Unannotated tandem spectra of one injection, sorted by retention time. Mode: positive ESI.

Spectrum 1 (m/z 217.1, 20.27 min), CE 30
{(65.4 74) (65.5 87) (65.5 73) (68.2 77) (68.2 79) (68.8 90) (72.0 79) (84.6 77) (87.9 80) (88.5 77) (102.4 72) (158.8 72) (166.9 100) (172.0 81)}

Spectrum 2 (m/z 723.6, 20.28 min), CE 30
{(62.9 51) (68.1 53) (68.2 58) (77.7 55) (79.5 56) (97.3 56) (102.1 54) (105.1 53) (152.8 58) (195.3 58) (225.7 100) (250.6 53) (356.7 83) (496.4 55)}

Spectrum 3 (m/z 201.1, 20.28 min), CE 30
{(59.5 76) (65.5 74) (68.2 100) (71.0 80) (71.0 100) (91.6 87) (93.2 93) (102.1 83) (142.9 75) (149.6 79) (155.6 96) (172.4 82) (174.6 91) (182.6 91)}

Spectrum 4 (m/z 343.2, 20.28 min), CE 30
{(53.2 28) (62.9 33) (63.0 33) (65.3 32) (68.2 29) (71.0 31) (85.7 32) (119.5 35) (138.5 29) (164.1 35) (180.5 31) (242.3 32) (301.5 100) (330.9 29)}

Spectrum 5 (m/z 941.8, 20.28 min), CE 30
{(66.0 47) (70.6 43) (71.4 57) (72.0 52) (81.1 42) (111.1 50) (144.0 47) (202.6 51) (301.5 71) (301.5 100) (429.1 49) (441.6 49) (623.8 45) (760.5 48)}

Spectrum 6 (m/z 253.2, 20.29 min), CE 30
{(62.9 72) (63.0 88) (65.4 67) (65.5 100) (65.5 94) (71.1 74) (74.2 86) (77.0 68) (77.2 64) (79.7 70) (93.2 73) (128.2 64) (213.7 73) (227.9 79)}

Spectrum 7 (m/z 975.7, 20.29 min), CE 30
{(68.2 24) (71.0 23) (76.8 23) (77.4 23) (100.3 23) (116.7 23) (135.2 26) (140.1 26) (182.0 26) (274.7 26) (301.5 100) (732.1 35) (955.0 25) (959.0 26)}

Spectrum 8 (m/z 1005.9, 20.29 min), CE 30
{(71.8 46) (74.7 35) (79.5 37) (81.6 35) (85.3 41) (85.4 37) (86.9 48) (252.0 35) (273.7 42) (301.5 100) (406.7 39) (478.5 41) (511.8 43) (581.7 37)}

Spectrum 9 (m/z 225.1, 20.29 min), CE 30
{(60.6 36) (62.9 32) (68.2 33) (73.9 33) (74.1 41) (105.6 34) (116.4 41) (136.9 32) (137.6 32) (152.5 35) (159.1 35) (201.9 35) (222.6 58) (222.6 100)}

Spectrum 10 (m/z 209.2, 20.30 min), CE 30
{(54.1 84) (68.1 87) (68.2 100) (69.0 89) (95.2 93) (130.1 83) (135.3 81) (146.0 92) (148.1 93) (153.7 82) (158.9 88) (174.6 92) (189.5 86) (192.5 98)}

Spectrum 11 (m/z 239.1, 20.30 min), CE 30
{(50.6 36) (58.7 38) (68.2 37) (69.4 47) (71.1 36) (81.3 42) (83.9 39) (124.4 39) (128.1 39) (149.6 36) (178.7 35) (201.9 35) (222.7 81) (222.8 100)}

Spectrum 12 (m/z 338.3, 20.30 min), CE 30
{(64.9 32) (67.5 30) (68.2 31) (68.2 29) (68.2 32) (68.3 34) (69.1 30) (77.5 37) (117.3 37) (140.6 31) (141.5 35) (156.9 31) (231.6 33) (301.5 100)}

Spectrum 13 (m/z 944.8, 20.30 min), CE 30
{(65.5 34) (68.2 32) (71.2 27) (77.4 31) (85.0 33) (88.5 27) (111.6 28) (111.7 28) (112.4 28) (301.5 100) (378.2 28) (404.1 29) (738.9 34) (903.7 34)}

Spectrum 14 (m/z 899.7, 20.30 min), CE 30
{(65.5 13) (68.2 14) (71.1 14) (73.8 13) (81.1 13) (136.8 14) (220.8 100) (289.7 14) (301.5 30) (333.0 14) (343.0 13) (401.4 15) (442.1 14) (575.0 13)}

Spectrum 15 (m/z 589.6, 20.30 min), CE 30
{(58.4 21) (68.9 23) (68.9 21) (77.1 20) (112.4 21) (125.1 20) (136.5 21) (154.9 20) (200.9 20) (220.8 62) (220.8 100) (226.3 19) (301.5 37) (405.7 20)}

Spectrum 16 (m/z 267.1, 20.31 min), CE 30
{(65.5 47) (65.5 41) (67.7 36) (77.4 35) (84.6 35) (88.5 34) (96.5 34) (97.3 41) (117.7 36) (194.3 39) (224.8 100) (235.9 40) (261.9 41) (265.3 41)}

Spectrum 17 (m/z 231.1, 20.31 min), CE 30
{(51.7 46) (54.0 46) (60.6 43) (62.9 46) (68.1 54) (90.5 43) (91.6 43) (110.7 48) (144.5 57) (224.8 100) (224.8 66) (226.1 45)}

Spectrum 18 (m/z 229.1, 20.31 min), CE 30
{(50.1 100) (51.7 85) (53.7 87) (56.7 94) (65.4 86) (74.1 82) (95.1 82) (103.2 88) (111.3 81) (113.3 89) (126.2 98) (138.0 87) (144.9 84) (179.8 83)}

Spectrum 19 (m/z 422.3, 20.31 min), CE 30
{(52.4 23) (63.6 24) (67.9 23) (68.8 29) (71.6 23) (90.8 23) (95.4 24) (129.0 23) (132.0 22) (134.4 26) (178.8 30) (221.8 100) (256.6 23) (289.8 24)}

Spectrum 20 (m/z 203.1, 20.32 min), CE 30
{(50.1 70) (61.0 78) (65.5 69) (65.5 83) (68.2 71) (68.2 82) (68.2 70) (68.2 96) (68.3 100) (68.7 72) (71.0 72) (95.0 80) (106.4 77) (194.5 79)}

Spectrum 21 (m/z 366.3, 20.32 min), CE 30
{(65.3 32) (74.0 28) (75.2 32) (84.4 29) (86.6 31) (136.9 32) (181.8 29) (191.0 34) (191.6 34) (197.5 31) (203.8 32) (222.5 31) (223.8 100) (243.6 28)}

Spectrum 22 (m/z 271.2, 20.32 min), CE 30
{(65.4 31) (65.4 30) (65.4 31) (68.1 39) (68.1 35) (68.1 35) (70.5 34) (73.4 29) (77.3 34) (96.5 31) (109.9 32) (111.4 32) (133.7 31) (222.9 100)}

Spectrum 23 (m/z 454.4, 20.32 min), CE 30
{(55.2 18) (61.1 19) (63.4 24) (68.8 21) (81.6 19) (85.1 18) (115.3 20) (141.2 19) (176.8 18) (221.5 100) (265.7 19) (301.5 26) (334.8 24) (417.6 21)}

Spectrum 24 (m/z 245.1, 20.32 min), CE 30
{(53.1 80) (71.1 86) (72.1 100) (82.5 89) (95.6 94) (102.5 86) (113.5 97) (116.6 81) (125.4 84) (131.4 89) (147.3 84) (150.9 89) (155.8 84) (221.9 81)}

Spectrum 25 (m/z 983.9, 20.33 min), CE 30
{(68.2 78) (68.2 57) (70.5 55) (72.9 61) (74.1 56) (77.3 58) (77.3 56) (92.1 57) (94.2 59) (121.6 63) (150.2 63) (225.6 55) (225.6 100) (280.7 70)}

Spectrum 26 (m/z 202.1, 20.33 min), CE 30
{(62.9 77) (65.7 60) (68.2 100) (74.0 60) (77.3 74) (80.8 81) (85.0 72) (92.9 60) (98.0 82) (99.4 69) (111.2 63) (123.3 72) (143.4 71) (152.3 84)}

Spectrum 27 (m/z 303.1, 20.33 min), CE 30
{(52.2 30) (60.1 27) (63.4 37) (63.5 33) (63.9 31) (66.1 31) (68.7 32) (86.0 28) (89.5 31) (130.8 29) (153.5 28) (223.3 100) (283.7 28) (291.8 32)}

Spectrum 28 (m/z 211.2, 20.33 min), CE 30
{(57.0 84) (61.0 79) (65.5 95) (65.5 80) (65.5 85) (68.2 95) (77.3 97) (98.8 83) (114.9 82) (117.9 100) (124.4 85) (170.3 96) (175.5 79) (196.3 85)}

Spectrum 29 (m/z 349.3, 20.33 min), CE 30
{(62.8 41) (62.9 41) (65.4 42) (71.0 43) (71.0 50) (75.5 46) (84.4 47) (117.5 43) (177.2 42) (195.2 42) (220.4 41) (225.2 100) (231.5 46) (287.5 48)}

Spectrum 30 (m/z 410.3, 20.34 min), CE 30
{(53.1 32) (56.3 35) (65.4 44) (68.1 40) (77.2 35) (92.6 33) (109.7 38) (114.4 39) (146.5 38) (172.0 40) (206.4 34) (224.6 100) (301.5 48) (408.8 42)}

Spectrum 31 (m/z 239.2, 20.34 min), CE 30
{(51.7 40) (59.2 41) (63.4 61) (65.9 49) (74.5 44) (78.0 49) (78.0 41) (114.1 43) (117.1 48) (119.4 45) (131.1 45) (137.7 42) (190.3 42) (224.5 100)}

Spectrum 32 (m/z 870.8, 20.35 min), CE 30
{(70.6 28) (81.1 30) (84.7 32) (100.7 28) (102.5 29) (137.0 27) (213.5 30) (223.2 100) (284.7 28) (301.5 34) (315.2 28) (409.0 26) (469.4 30) (525.7 36)}

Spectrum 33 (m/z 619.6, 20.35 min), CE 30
{(62.7 33) (68.1 34) (68.2 34) (71.1 42) (75.9 34) (81.2 34) (99.6 33) (102.2 31) (145.0 35) (205.0 35) (220.2 43) (224.3 100) (338.6 34) (394.6 35)}

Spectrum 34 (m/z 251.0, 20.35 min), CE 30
{(58.1 80) (63.0 97) (63.0 88) (63.9 81) (69.2 83) (71.1 81) (74.2 83) (77.4 100) (84.6 97) (84.6 87) (93.0 84) (97.3 78) (102.1 91) (106.0 84)}

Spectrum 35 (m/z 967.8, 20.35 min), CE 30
{(74.0 25) (82.0 26) (90.4 27) (91.4 27) (119.1 28) (131.4 28) (139.6 24) (182.4 31) (187.5 29) (190.2 28) (248.0 26) (286.3 33) (299.4 24) (301.5 100)}

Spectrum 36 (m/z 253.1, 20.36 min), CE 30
{(62.2 66) (62.9 67) (65.4 69) (71.2 76) (74.1 82) (77.3 70) (77.4 81) (77.4 100) (77.4 70) (88.9 65) (132.1 87) (163.5 68) (217.2 76) (233.9 73)}

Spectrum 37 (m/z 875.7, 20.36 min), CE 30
{(65.4 39) (65.5 43) (71.1 42) (71.1 40) (74.1 50) (131.1 39) (197.2 46) (221.9 100) (222.0 98) (246.6 44) (301.5 45) (708.3 40) (721.2 43) (846.5 41)}

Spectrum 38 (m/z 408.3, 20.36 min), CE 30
{(51.2 48) (66.4 51) (68.1 55) (71.1 53) (84.2 54) (84.5 52) (97.3 50) (102.2 50) (103.1 54) (119.2 50) (212.6 55) (261.8 53) (301.5 100) (301.5 100)}

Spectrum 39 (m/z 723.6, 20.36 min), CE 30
{(51.6 57) (52.9 54) (63.3 58) (65.5 56) (68.1 59) (68.2 53) (94.4 59) (94.7 52) (101.7 54) (127.6 61) (202.9 65) (225.2 100) (240.3 56) (322.1 61)}

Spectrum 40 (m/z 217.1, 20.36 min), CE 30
{(52.1 77) (52.4 85) (60.6 93) (62.9 80) (65.5 79) (76.6 79) (77.3 79) (81.7 78) (113.8 80) (119.0 90) (120.7 100) (143.5 83) (145.1 80) (215.5 84)}

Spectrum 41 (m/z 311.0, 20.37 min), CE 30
{(56.6 30) (61.0 30) (63.4 29) (63.4 37) (63.5 37) (68.7 30) (68.7 36) (70.5 30) (84.2 27) (84.3 34) (156.4 29) (183.0 31) (223.1 40) (223.1 100)}

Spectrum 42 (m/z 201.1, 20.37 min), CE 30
{(60.2 62) (68.2 91) (74.1 100) (84.5 81) (93.6 62) (104.0 72) (108.5 66) (190.4 67)}

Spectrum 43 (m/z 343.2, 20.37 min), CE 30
{(65.4 49) (70.7 52) (93.8 49) (103.7 47) (142.2 50) (159.2 48) (176.5 48) (177.3 57) (225.0 54) (225.0 100) (228.8 47) (234.2 52) (246.7 57) (328.4 49)}

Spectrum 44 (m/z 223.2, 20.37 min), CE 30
{(63.4 72) (63.4 69) (63.4 94) (63.4 84) (63.4 72) (71.5 100) (87.9 75) (92.1 77) (120.8 75) (151.9 69) (161.0 74) (161.0 79) (193.2 67) (223.0 70)}

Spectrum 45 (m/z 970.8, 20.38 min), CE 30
{(68.8 33) (70.3 24) (71.1 25) (74.2 26) (77.5 24) (81.4 28) (146.4 25) (150.5 24) (186.1 33) (280.9 27) (291.5 27) (301.5 100) (301.5 54) (394.1 24)}

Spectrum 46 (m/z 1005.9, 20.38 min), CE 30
{(71.0 67) (84.5 75) (84.5 63) (84.6 67) (92.8 66) (122.4 62) (168.6 57) (216.2 72) (224.2 95) (224.2 100) (391.3 60) (637.6 64) (798.6 65) (984.2 68)}

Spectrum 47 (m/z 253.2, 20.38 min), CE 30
{(60.5 81) (62.9 86) (68.2 94) (68.2 100) (68.2 90) (72.4 80) (74.7 90) (102.1 85) (116.7 77) (127.9 80) (135.3 80) (138.6 85) (192.2 84) (244.0 91)}

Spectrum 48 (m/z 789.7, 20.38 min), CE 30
{(60.1 14) (74.2 15) (101.0 14) (105.7 15) (113.4 16) (161.2 13) (220.8 100) (301.5 19) (301.5 21) (357.6 15) (411.6 13) (682.5 14) (723.9 13) (740.1 14)}

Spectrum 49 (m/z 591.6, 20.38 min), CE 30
{(63.5 18) (66.2 18) (74.9 17) (94.4 17) (119.3 16) (183.7 18) (186.4 16) (192.5 17) (220.8 100) (220.8 27) (301.5 31) (318.8 17) (358.0 17) (578.0 16)}

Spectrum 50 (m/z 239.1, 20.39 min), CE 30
{(50.7 34) (55.0 35) (62.9 36) (68.2 40) (72.4 35) (74.2 36) (75.7 34) (116.0 34) (126.4 48) (134.6 34) (153.9 35) (159.3 36) (178.2 34) (224.9 100)}

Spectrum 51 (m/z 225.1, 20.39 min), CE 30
{(60.5 19) (62.9 19) (63.0 24) (64.9 22) (65.6 21) (65.6 21) (68.2 22) (68.3 20) (71.0 24) (77.3 24) (88.9 20) (111.0 21) (194.7 21) (222.6 100)}

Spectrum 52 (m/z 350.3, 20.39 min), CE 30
{(62.8 81) (65.4 85) (68.1 83) (74.1 98) (87.9 97) (92.6 87) (125.9 83) (126.2 80) (139.9 88) (145.8 79) (198.2 100) (212.2 89) (259.4 82) (291.2 80)}

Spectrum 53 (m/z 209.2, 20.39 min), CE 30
{(52.0 68) (53.3 71) (65.5 70) (68.2 81) (71.0 100) (77.2 75) (81.0 80) (84.6 77) (88.5 77) (89.7 85) (104.0 88) (160.7 74) (175.7 74) (196.3 70)}

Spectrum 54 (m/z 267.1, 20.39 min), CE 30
{(63.0 82) (65.5 84) (65.5 84) (71.5 87) (73.3 81) (74.0 97) (74.1 83) (75.0 95) (77.5 82) (92.7 82) (95.3 100) (99.9 85) (126.3 90) (197.1 84)}

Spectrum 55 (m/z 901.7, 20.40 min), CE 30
{(65.4 24) (65.4 22) (68.1 23) (68.2 23) (68.2 23) (71.1 27) (77.9 24) (94.0 24) (198.8 23) (222.1 27) (301.5 100) (451.1 23) (462.3 25) (730.5 27)}

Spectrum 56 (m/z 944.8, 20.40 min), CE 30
{(65.4 23) (65.4 22) (65.4 26) (65.5 22) (65.5 22) (68.2 23) (160.4 24) (222.7 100) (301.5 33) (383.9 22) (570.4 23) (602.6 27) (832.8 24) (903.5 24)}

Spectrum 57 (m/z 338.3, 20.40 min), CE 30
{(54.3 48) (62.9 48) (65.3 43) (65.4 42) (65.4 44) (65.4 47) (75.3 44) (83.4 53) (102.1 53) (107.5 49) (169.1 52) (224.6 100) (224.6 53) (326.7 60)}

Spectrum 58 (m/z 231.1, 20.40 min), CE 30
{(60.5 83) (62.9 70) (65.5 79) (65.5 100) (68.2 69) (71.0 77) (77.3 64) (84.4 65) (100.4 70) (105.5 64) (107.7 72) (119.3 70) (160.3 73) (225.6 90)}

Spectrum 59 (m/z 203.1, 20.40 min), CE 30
{(59.4 85) (60.6 100) (62.4 83) (62.8 80) (62.9 89) (65.3 82) (65.4 88) (65.4 98) (68.0 92) (72.2 87) (92.6 83) (103.7 84) (163.6 83) (191.4 79)}

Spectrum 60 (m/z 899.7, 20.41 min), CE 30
{(71.9 63) (84.4 72) (98.0 64) (102.1 67) (142.9 64) (182.3 64) (224.8 100) (291.2 65) (414.2 70) (505.5 71) (574.1 67) (639.1 73) (652.2 68) (675.6 81)}

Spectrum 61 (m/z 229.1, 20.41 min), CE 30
{(65.9 42) (66.0 50) (66.8 44) (68.7 67) (68.8 42) (71.6 43) (74.7 51) (85.2 50) (112.6 44) (114.4 40) (169.0 40) (215.2 41) (224.8 100) (225.3 42)}

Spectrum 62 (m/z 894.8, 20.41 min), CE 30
{(63.0 56) (65.5 45) (68.3 49) (76.4 46) (77.5 56) (81.0 60) (126.5 44) (206.0 47) (223.8 100) (223.9 79) (329.8 46) (420.6 47) (630.5 45) (805.9 52)}

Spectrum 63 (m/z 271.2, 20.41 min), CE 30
{(54.5 55) (68.3 62) (71.2 56) (77.6 53) (100.2 55) (106.5 54) (112.6 53) (123.2 54) (137.7 54) (166.7 58) (198.6 54) (222.4 100) (222.4 100) (251.5 59)}

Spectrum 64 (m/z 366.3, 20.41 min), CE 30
{(50.2 36) (60.7 30) (63.1 34) (79.6 31) (84.6 31) (111.0 31) (129.3 29) (134.5 33) (156.9 29) (177.0 33) (201.6 32) (222.9 100)}

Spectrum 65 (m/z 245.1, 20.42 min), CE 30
{(62.9 76) (63.0 86) (65.6 100) (67.9 88) (69.6 85) (77.4 77) (96.4 78) (140.3 87) (141.7 84) (148.3 88) (174.6 81) (205.6 77) (207.0 76) (213.5 76)}

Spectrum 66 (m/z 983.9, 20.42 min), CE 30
{(68.1 56) (69.1 45) (84.5 54) (105.2 45) (108.8 44) (167.0 39) (173.9 50) (225.6 100) (279.1 39) (514.4 44) (711.0 46)}

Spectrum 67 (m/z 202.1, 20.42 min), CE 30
{(52.4 82) (56.2 93) (62.3 83) (62.9 90) (62.9 85) (63.0 77) (65.4 76) (71.0 92) (84.8 81) (97.3 100) (131.0 98) (189.8 79)}

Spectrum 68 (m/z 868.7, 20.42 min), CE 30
{(63.4 31) (63.5 36) (68.8 32) (73.0 27) (73.8 28) (74.6 27) (85.8 28) (99.5 27) (100.5 27) (233.9 32) (238.9 29) (301.5 100) (303.6 27) (414.1 27)}

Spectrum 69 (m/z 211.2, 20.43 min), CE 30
{(52.9 78) (54.1 81) (57.9 83) (61.5 82) (62.7 85) (65.1 100) (67.8 75) (70.7 86) (84.1 90) (112.0 91) (174.3 87) (174.6 99) (176.3 90) (193.4 84)}

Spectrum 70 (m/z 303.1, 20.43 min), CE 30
{(67.1 44) (68.5 44) (71.5 44) (71.5 42) (73.8 41) (74.4 46) (74.4 42) (91.1 42) (93.4 47) (103.1 48) (104.0 46) (222.9 42) (223.2 83) (223.3 100)}

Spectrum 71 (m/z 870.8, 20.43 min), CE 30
{(62.9 80) (62.9 60) (63.0 53) (71.0 65) (77.3 56) (80.2 56) (128.3 55) (151.8 54) (191.4 56) (301.5 96) (301.5 100) (413.3 64) (661.5 60) (678.4 59)}

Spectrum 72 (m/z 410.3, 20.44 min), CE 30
{(63.0 36) (65.4 40) (68.2 41) (68.2 53) (68.3 46) (77.4 39) (91.3 37) (94.6 40) (104.5 37) (156.7 39) (167.5 40) (187.8 35) (222.6 68) (222.6 100)}

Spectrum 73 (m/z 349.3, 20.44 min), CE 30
{(63.5 32) (66.1 34) (78.1 28) (85.3 37) (98.8 28) (108.5 37) (134.8 28) (150.6 27) (178.4 28) (183.6 32) (200.3 29) (222.6 45) (222.6 100) (250.2 28)}

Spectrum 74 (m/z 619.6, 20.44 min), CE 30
{(55.0 40) (63.0 45) (63.0 43) (67.9 40) (71.2 54) (74.1 50) (92.6 44) (143.7 40) (301.5 65) (301.5 100) (358.3 47) (426.6 47) (466.6 42) (526.5 45)}

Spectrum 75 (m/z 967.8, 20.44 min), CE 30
{(68.2 51) (73.8 68) (75.5 49) (92.7 55) (108.5 51) (110.1 50) (176.2 47) (188.0 48) (224.3 100) (291.8 46) (341.5 50) (437.5 47) (559.7 53) (834.3 55)}

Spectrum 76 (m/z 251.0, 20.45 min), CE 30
{(52.3 48) (60.5 51) (63.4 56) (65.8 53) (66.0 48) (68.9 49) (74.8 49) (78.0 50) (85.3 72) (103.1 50) (177.5 51) (224.3 100) (226.0 49) (233.2 64)}

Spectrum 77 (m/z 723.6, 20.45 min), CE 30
{(64.2 28) (76.0 28) (80.8 29) (81.0 28) (88.1 28) (107.7 31) (126.2 31) (224.2 100) (224.2 30) (242.9 28) (301.5 39) (457.8 33) (459.8 33) (535.5 34)}

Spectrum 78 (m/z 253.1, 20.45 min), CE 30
{(51.2 81) (59.1 93) (63.8 85) (65.4 93) (68.3 85) (71.2 95) (73.8 95) (102.1 86) (103.7 82) (113.5 85) (116.6 86) (184.7 84) (192.2 87) (193.1 100)}

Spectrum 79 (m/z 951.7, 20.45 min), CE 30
{(68.2 35) (68.3 35) (68.3 40) (71.1 37) (74.3 35) (74.3 33) (81.1 33) (102.1 34) (301.5 100) (301.5 60) (524.4 39) (759.6 38) (789.6 36) (854.3 35)}

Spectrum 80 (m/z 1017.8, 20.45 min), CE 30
{(70.7 33) (92.3 30) (117.6 38) (160.2 29) (193.3 31) (197.4 33) (221.5 92) (221.6 100) (272.7 36) (301.5 51) (430.2 40) (535.9 32) (694.3 33) (742.4 39)}

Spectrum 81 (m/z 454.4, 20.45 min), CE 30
{(63.5 21) (63.6 19) (68.9 23) (78.1 20) (207.6 20) (221.5 100) (221.6 39) (237.0 19) (281.7 18) (301.2 24) (301.5 22) (305.3 19) (375.1 19) (448.4 18)}

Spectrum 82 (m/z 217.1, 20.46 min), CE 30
{(59.4 89) (60.6 87) (63.0 86) (63.7 90) (68.2 90) (71.1 84) (78.3 88) (80.9 95) (84.5 88) (84.6 100) (87.2 90) (126.2 84) (171.5 89) (209.4 86)}

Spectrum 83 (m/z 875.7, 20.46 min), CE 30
{(65.9 32) (77.8 28) (77.9 32) (96.0 29) (106.0 28) (138.6 29) (247.1 32) (301.5 100) (476.7 30) (530.8 35) (589.8 40) (727.2 35) (727.6 31) (789.3 30)}

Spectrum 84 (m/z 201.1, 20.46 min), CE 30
{(52.5 71) (62.9 78) (64.1 74) (65.4 75) (65.4 69) (65.5 67) (72.4 72) (74.0 88) (77.3 100) (78.2 81) (91.8 82) (104.5 68) (149.8 87) (187.1 69)}

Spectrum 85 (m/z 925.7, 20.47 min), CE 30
{(71.3 26) (88.9 22) (111.0 22) (133.9 23) (142.5 22) (157.2 22) (168.1 22) (222.7 38) (222.7 100) (269.9 22) (301.5 25) (344.4 24) (402.5 24) (866.9 27)}

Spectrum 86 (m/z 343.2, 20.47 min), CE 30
{(62.8 25) (65.5 32) (73.8 28) (74.0 25) (77.3 25) (84.4 27) (90.2 24) (92.8 25) (151.0 25) (157.3 23) (221.1 100) (221.1 59) (301.5 53) (323.0 24)}

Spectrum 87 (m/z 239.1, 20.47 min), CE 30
{(57.9 83) (65.6 93) (67.8 80) (68.3 100) (68.3 92) (68.3 100) (71.2 90) (76.0 81) (81.0 93) (95.0 90) (123.7 84) (149.0 87) (173.9 90) (216.4 88)}

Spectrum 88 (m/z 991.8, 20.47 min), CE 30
{(74.3 48) (137.7 40) (145.2 39) (145.8 39) (162.6 42) (188.7 40) (192.8 43) (301.5 69) (301.5 100) (334.5 41) (349.8 46) (518.9 47) (708.1 50) (730.6 56)}

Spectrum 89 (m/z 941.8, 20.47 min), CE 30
{(65.6 39) (68.1 34) (68.4 41) (75.4 39) (76.4 41) (77.5 43) (142.0 33) (168.9 35) (176.4 35) (301.5 100) (338.8 38) (415.9 33) (622.2 40) (680.7 36)}

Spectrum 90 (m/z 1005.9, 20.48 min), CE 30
{(71.0 25) (84.4 23) (104.2 20) (107.3 22) (120.1 23) (131.8 21) (131.9 25) (215.4 23) (223.1 100) (324.4 23) (343.5 21) (720.1 23) (975.7 31)}

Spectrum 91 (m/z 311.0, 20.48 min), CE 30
{(62.8 24) (66.0 29) (68.7 27) (103.3 23) (142.3 27) (144.8 26) (162.8 25) (165.8 31) (223.1 100) (252.8 26) (301.5 34)}

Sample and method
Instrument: Thermo Q Exactive HF-X Orbitrap
Method: reversed phase C30, polarity switching
Run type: pooled QC
This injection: material: Blood (plasma); chromatography: Reversed phase; Thermo Accucore C30 (150 x 2.1 mm, 2.6 µm); sec fraction: QC Pool; sample source: Plasma VLDL Fraction
Study: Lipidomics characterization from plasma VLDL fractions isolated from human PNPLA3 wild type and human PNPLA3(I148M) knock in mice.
